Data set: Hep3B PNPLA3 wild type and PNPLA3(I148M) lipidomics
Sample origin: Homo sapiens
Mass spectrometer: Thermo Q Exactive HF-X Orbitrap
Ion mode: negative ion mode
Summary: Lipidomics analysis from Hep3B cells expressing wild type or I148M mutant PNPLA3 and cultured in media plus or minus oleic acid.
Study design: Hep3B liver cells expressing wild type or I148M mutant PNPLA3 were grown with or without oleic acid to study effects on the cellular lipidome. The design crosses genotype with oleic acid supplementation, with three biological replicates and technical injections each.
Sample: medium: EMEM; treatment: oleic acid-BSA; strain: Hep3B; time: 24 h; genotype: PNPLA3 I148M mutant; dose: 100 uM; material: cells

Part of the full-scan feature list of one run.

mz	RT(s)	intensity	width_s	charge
782.611	1018	6.2e4	29	-
728.643	1018	5.9e4	8	-
796.631	1018	5.7e4	9	-
940.621	1018	4.7e4	5	-
1057.749	1018	3.9e4	10	1
680.620	1019	2.1e5	6	1
1194.810	1019	1.8e5	9	1
762.601	1019	1.7e5	15	1
1083.764	1019	1.7e5	10	1
1030.596	1019	9.5e4	7	1
956.591	1019	6.6e4	7	1
873.702	1019	4.2e4	7	-
748.608	1020	2.5e5	6	1
774.624	1020	1.3e5	6	1
706.636	1020	1.3e5	6	1
778.640	1021	6.8e4	12	-
1141.844	1021	3.8e4	29	-
872.695	1023	9.3e4	18	-
942.622	1023	5.3e4	8	1
810.683	1024	2.1e5	6	1
873.677	1024	1.3e5	5	1
992.664	1024	1.1e5	6	1
848.658	1024	1.0e5	5	-
970.668	1024	7.0e4	6	-
685.506	1024	6.3e4	60	-
1097.861	1024	3.7e4	27	-
1060.651	1024	3.6e4	4	-
774.602	1025	1.9e5	6	1
706.581	1025	4.4e4	23	-
812.585	1025	3.9e4	49	-
1089.670	1025	3.7e4	10	-
1411.905	1026	2.0e5	6	1
698.631	1026	1.2e5	5	-
766.618	1026	1.2e5	6	1
771.640	1026	7.5e4	6	1
825.688	1026	5.2e4	12	1
486.003	1026	4.4e4	54	-
953.695	1027	1.6e5	15	1
778.612	1027	9.0e4	7	1
721.587	1027	4.6e4	12	-
1479.891	1027	4.4e4	6	1
868.606	1028	3.1e5	6	1
847.689	1028	1.0e5	9	1
920.676	1028	6.7e4	20	1
936.593	1029	1.0e5	7	1
1224.821	1029	5.8e4	4	1
744.596	1029	5.3e4	16	-
1072.569	1029	3.7e4	5	-
1021.682	1030	5.3e4	18	1
838.634	1030	5.3e4	6	-
840.622	1030	4.4e4	32	-
520.910	1031	1.4e5	51	-
770.609	1032	4.1e4	9	-
1009.748	1033	2.0e5	6	1
781.608	1033	8.4e4	60	-
723.627	1033	6.3e4	7	1
804.632	1033	4.8e4	8	-
846.620	1033	4.1e4	23	1
668.621	1034	2.4e5	6	1
736.612	1034	1.8e5	6	1
916.694	1034	9.0e4	16	1
696.607	1034	8.1e4	6	1
690.641	1035	4.8e4	6	-
888.671	1036	3.2e5	22	1
872.639	1036	2.8e5	20	1
986.609	1036	5.0e4	5	-
847.664	1036	4.8e4	20	-
918.620	1037	1.3e5	6	1
1035.763	1037	7.4e4	7	1
821.649	1037	5.6e4	19	-
956.658	1037	3.9e4	16	1
1063.654	1038	1.6e5	14	1
694.633	1038	1.5e5	6	1
982.673	1038	5.1e4	14	1
1080.635	1038	3.8e4	11	-
876.646	1039	2.3e5	5	1
849.662	1039	9.4e4	14	-
1057.637	1039	6.6e4	17	-
710.650	1039	6.5e4	10	-
1125.623	1039	6.0e4	14	1
647.466	1039	4.4e4	37	-
1267.616	1039	4.0e4	17	-
820.646	1040	1.2e5	22	-
989.651	1040	1.0e5	14	1
943.653	1040	7.9e4	12	1
1199.629	1040	5.3e4	16	-
911.707	1040	4.3e4	15	1
985.637	1040	3.8e4	17	-
658.478	1040	3.7e4	25	-
995.667	1041	3.3e5	16	1
896.676	1041	1.8e5	16	-
1125.850	1041	1.4e5	5	1
1029.869	1041	1.3e5	10	1
510.497	1041	1.1e5	122	-
1001.842	1041	1.0e5	8	1
1131.641	1041	9.2e4	16	1
778.638	1041	5.9e4	14	-
960.745	1041	5.4e4	5	-
945.728	1041	5.0e4	14	1
1008.898	1041	3.7e4	15	-
991.902	1042	1.7e5	6	1
1059.890	1042	1.5e5	6	1
868.606	1042	9.6e4	8	-
917.651	1042	5.8e4	15	-
629.443	1042	5.3e4	58	-
1058.641	1042	4.7e4	18	-
1675.387	1042	3.8e4	14	-
686.509	1042	3.6e4	22	-
936.593	1042	3.6e4	5	-
780.634	1043	1.3e5	6	1
1276.813	1043	6.3e4	5	1
973.671	1043	5.6e4	15	1
922.691	1043	4.7e4	27	-
294.982	1043	3.7e4	35	-
712.647	1044	1.1e5	6	1
897.680	1044	8.5e4	19	-
713.538	1044	6.1e4	71	-
1193.609	1044	4.4e4	13	1
664.625	1044	2.5e5	5	1
732.613	1044	1.4e5	5	1
863.704	1044	5.6e4	14	-
801.670	1044	4.3e4	11	-
509.494	1045	3.0e5	121	-
634.615	1045	1.9e5	6	1
697.611	1045	1.7e5	7	1
794.598	1045	1.3e5	6	1
1007.898	1045	3.6e4	59	-
670.592	1046	3.0e5	7	1
826.634	1046	1.9e5	8	-
876.686	1046	3.8e4	10	-
778.616	1047	2.0e5	5	1
710.628	1047	1.9e5	4	1
840.652	1047	9.0e4	7	1
898.684	1047	3.8e4	9	-
248.972	1048	1.5e5	112	-
668.621	1048	9.9e4	5	-
1200.631	1048	3.8e4	16	-
1378.109	1050	1.3e5	6	1
1327.112	1050	4.7e4	5	1
662.610	1051	5.6e4	5	-
862.655	1051	4.8e4	24	-
870.705	1051	1.1e5	8	1
1290.154	1051	5.2e4	6	1
663.613	1051	3.9e4	4	-
694.636	1052	1.3e5	5	-
764.606	1052	4.0e4	9	1
792.619	1054	4.1e4	5	-
248.888	1055	3.8e4	68	-
248.972	1056	1.3e5	17	-
1046.773	1056	5.4e4	7	1
706.636	1058	2.8e5	6	1
774.623	1058	2.1e5	6	1
723.626	1058	4.9e4	6	-
696.607	1058	4.0e4	4	-
852.649	1059	2.8e5	7	1
866.665	1059	1.2e5	29	1
758.608	1060	1.4e5	7	1
737.642	1061	2.5e5	5	1
784.623	1061	1.9e5	6	1
674.646	1061	1.1e5	6	1
710.623	1062	3.3e5	5	1
834.629	1062	1.9e5	6	1
1006.785	1062	5.2e4	9	-
900.716	1062	4.6e4	5	-
773.644	1063	3.7e4	12	-
652.626	1064	2.2e5	6	1
720.615	1064	1.5e5	4	1
704.657	1064	6.0e4	5	-
762.625	1064	1.6e5	5	-
1085.780	1064	3.8e4	9	1
682.637	1065	1.2e5	7	1
750.624	1066	1.0e5	6	1
864.650	1066	5.2e4	7	1
1011.765	1069	2.3e5	7	1
742.632	1069	5.8e4	108	-
786.638	1069	5.6e4	8	1
716.616	1069	3.8e4	21	-
1105.767	1071	8.1e4	6	1
582.881	1072	4.7e4	33	-
878.665	1072	4.7e4	6	-
248.945	1072	4.3e4	6	-
792.618	1073	6.4e4	5	-
922.652	1073	4.9e4	4	1
852.650	1073	4.1e4	6	-
747.631	1074	2.2e5	4	-
214.371	1074	1.1e5	5	-
524.513	1074	9.6e4	69	-
297.153	1074	9.0e4	273	-
668.613	1074	8.3e4	4	-
694.298	1074	6.7e4	4	-
204.940	1075	1.5e5	93	-
485.000	1075	1.4e5	286	-
780.673	1075	8.7e4	5	-
567.537	1075	6.0e4	37	1
556.881	1075	3.9e4	10	-
226.911	1075	3.8e4	15	-
884.721	1076	3.0e5	5	-
873.708	1076	2.5e5	18	-
234.929	1076	1.0e5	189	-
202.939	1076	8.7e4	107	-
232.930	1076	7.7e4	93	-
952.708	1076	5.5e4	5	-
1394.920	1078	3.6e4	20	-
203.941	1078	4.8e4	68	-
874.712	1079	1.4e5	19	1
722.666	1081	5.3e4	5	-
742.540	1081	4.4e4	4	1
790.655	1081	4.3e4	5	-
806.586	1081	3.6e4	15	-
802.634	1083	3.0e5	7	1
870.622	1083	4.5e4	7	1
721.587	1083	3.8e4	35	-
1100.599	1084	4.0e4	6	1
896.636	1085	3.5e5	6	1
860.592	1085	1.8e5	103	1
964.624	1085	1.5e5	6	1
1032.612	1085	6.4e4	6	1
1444.937	1085	4.3e4	13	-
958.608	1085	3.8e4	6	-
523.510	1086	2.0e5	162	-
720.652	1086	1.9e5	6	1
843.593	1086	1.6e5	97	-
788.640	1086	1.6e5	6	1
763.604	1086	1.1e5	66	-
719.587	1086	9.7e4	135	1
230.931	1086	7.7e4	184	-
988.775	1087	3.9e4	6	1
1108.893	1087	3.6e4	4	-
708.652	1088	1.1e5	7	-
1343.902	1088	1.0e5	10	1
776.640	1088	8.1e4	6	-
1039.903	1088	5.2e4	8	1
815.563	1088	4.0e4	40	-
666.642	1090	7.0e4	6	-
696.652	1091	2.2e5	6	1
764.640	1091	1.3e5	6	1
1469.947	1091	6.0e4	15	1
879.670	1092	4.1e4	6	-
1369.917	1093	3.5e5	9	1
1419.930	1093	1.2e5	14	1
878.665	1093	4.1e4	6	-
248.948	1093	3.6e4	6	-
1391.899	1094	5.7e4	10	1
248.945	1094	4.7e4	22	-
816.650	1095	3.8e4	6	1
762.601	1097	1.9e5	86	-
249.035	1098	3.9e4	9	-
1417.915	1099	1.1e5	8	1
697.464	1099	5.6e4	11	2
1485.901	1099	4.5e4	7	1
776.639	1099	3.2e5	6	1
1445.947	1099	2.1e5	14	1
822.631	1099	4.5e4	6	1
698.624	1100	7.6e4	6	1
764.640	1102	6.3e4	5	-
696.652	1103	1.3e5	5	1
248.890	1104	4.6e4	20	-
710.472	1105	6.2e4	9	2
1511.918	1105	5.8e4	6	1
1443.930	1106	1.5e5	7	1
706.673	1106	1.1e5	4	1
942.718	1106	9.7e4	23	1
741.569	1106	4.5e4	48	-
955.711	1106	3.9e4	21	-
1471.963	1107	1.6e5	15	1
1065.811	1107	8.0e4	7	1
887.723	1108	2.4e5	22	1
1383.933	1108	8.4e4	9	-
849.679	1108	4.1e4	30	-
1013.780	1108	3.7e4	4	-
842.666	1109	1.2e5	7	1
874.692	1109	5.7e4	28	1
1039.796	1109	2.0e5	6	1
236.930	1110	1.5e5	223	-
820.742	1110	7.0e4	5	-
748.683	1110	5.6e4	4	-
537.525	1111	2.4e5	111	1
713.620	1111	8.3e4	103	-
1384.938	1111	6.7e4	9	-
248.948	1111	5.0e4	7	-
520.910	1112	3.3e5	61	1
1469.946	1112	1.0e5	8	1
846.756	1112	4.5e4	10	-
504.936	1112	3.7e4	24	-
723.479	1114	4.1e4	10	2
1409.949	1115	1.2e5	9	1
917.705	1115	7.3e4	33	1
748.646	1116	1.6e5	5	1
848.675	1117	8.8e4	21	-
214.368	1117	5.6e4	15	-
916.702	1117	1.2e5	32	-
1345.917	1117	6.3e4	13	1
890.687	1118	7.6e4	19	-
1435.969	1119	7.3e4	10	1
790.655	1120	3.1e5	6	1
1393.915	1120	7.4e4	9	1
1497.975	1120	6.6e4	17	1
712.638	1120	6.4e4	6	-
676.662	1120	4.3e4	4	-
802.560	1120	3.6e4	11	-
1011.812	1121	5.5e4	25	-
739.658	1121	3.6e4	5	-
698.472	1123	7.0e4	11	2
891.689	1123	4.4e4	20	-
1555.905	1123	3.9e4	13	1
285.909	1123	3.7e4	125	-
1419.930	1124	2.4e5	10	1
1487.920	1124	8.4e4	10	1
840.622	1125	5.6e4	72	-
214.367	1126	5.7e4	6	-
1012.816	1126	4.6e4	20	-
551.541	1127	2.3e5	84	1
715.613	1127	7.6e4	124	-
1582.924	1127	6.9e4	13	1
1473.978	1128	3.4e5	13	1
1513.934	1128	9.9e4	11	1
1649.910	1128	4.7e4	8	1
711.480	1129	1.4e5	9	2
595.568	1129	4.5e4	85	-
846.757	1129	3.9e4	6	-
1507.914	1129	3.7e4	7	1
834.756	1130	1.2e5	5	1
1581.920	1130	6.9e4	11	-
214.371	1130	6.6e4	20	-
1495.961	1130	5.7e4	10	1
474.286	1130	4.1e4	18	-
245.983	1130	3.9e4	60	-
761.605	1130	3.9e4	45	-
856.681	1131	1.4e5	7	1
280.983	1131	5.8e4	58	-
658.478	1131	3.7e4	20	-
735.582	1132	2.0e5	155	1
659.454	1132	5.0e4	28	-
297.162	1132	4.1e4	40	-
859.589	1133	2.8e5	151	-
473.283	1133	1.2e5	44	-
839.619	1133	7.7e4	81	-
1385.948	1133	7.6e4	12	1
773.642	1133	4.2e4	49	-
1471.961	1134	2.9e5	9	1
1539.949	1134	9.6e4	10	1
1607.935	1134	5.1e4	8	1
315.254	1134	3.8e4	79	-
724.488	1135	1.1e5	8	2
724.686	1136	5.2e4	9	-
647.511	1138	3.9e4	37	-
1411.964	1139	1.9e5	10	1
967.846	1139	3.6e4	4	1
297.059	1140	4.5e4	76	-
521.914	1140	3.9e4	14	-
214.367	1141	6.0e4	22	-
1414.975	1141	3.8e4	10	-
504.937	1142	4.0e4	12	-
1437.981	1143	1.9e5	8	1
1459.961	1143	3.7e4	10	1
1499.990	1144	5.3e4	55	1
1395.930	1144	4.8e4	15	1
249.035	1145	7.3e4	29	-
1557.923	1145	4.1e4	19	-
1373.949	1146	2.0e5	12	1
248.888	1146	7.0e4	31	-
820.741	1146	6.4e4	4	-
699.479	1146	5.8e4	10	1
1421.946	1147	2.2e5	12	1
846.756	1147	6.1e4	9	-
248.885	1147	5.4e4	12	-
688.958	1147	4.0e4	61	-
229.144	1147	3.8e4	24	-
822.756	1148	5.8e4	5	-
1558.930	1148	3.8e4	17	-
916.759	1149	6.2e4	5	-
1489.936	1149	6.1e4	14	1
1502.004	1149	3.8e4	11	-
579.572	1150	1.8e5	94	-
640.595	1150	7.3e4	38	-
699.981	1150	5.2e4	11	-
748.619	1150	4.5e4	77	-
847.760	1150	3.7e4	6	-
565.557	1150	2.5e5	75	-
712.487	1150	1.5e5	11	2
1583.936	1150	8.2e4	8	1
1651.924	1150	4.5e4	11	1
1509.930	1150	4.3e4	9	-
1515.949	1151	1.5e5	9	1
737.581	1151	8.9e4	107	1
727.600	1151	5.1e4	36	-
482.336	1151	4.6e4	33	-
757.647	1151	4.1e4	32	-
570.518	1152	3.8e4	50	-
627.594	1152	3.6e4	36	-
457.388	1153	7.3e4	44	-
1498.981	1153	6.0e4	19	-
597.546	1153	5.5e4	39	-
1536.954	1153	3.7e4	10	-
499.436	1154	3.4e5	90	1
299.919	1154	3.4e5	89	-
293.176	1154	2.9e5	164	-
747.617	1154	2.0e5	135	-
725.495	1154	1.6e5	9	2
481.332	1154	1.1e5	20	-
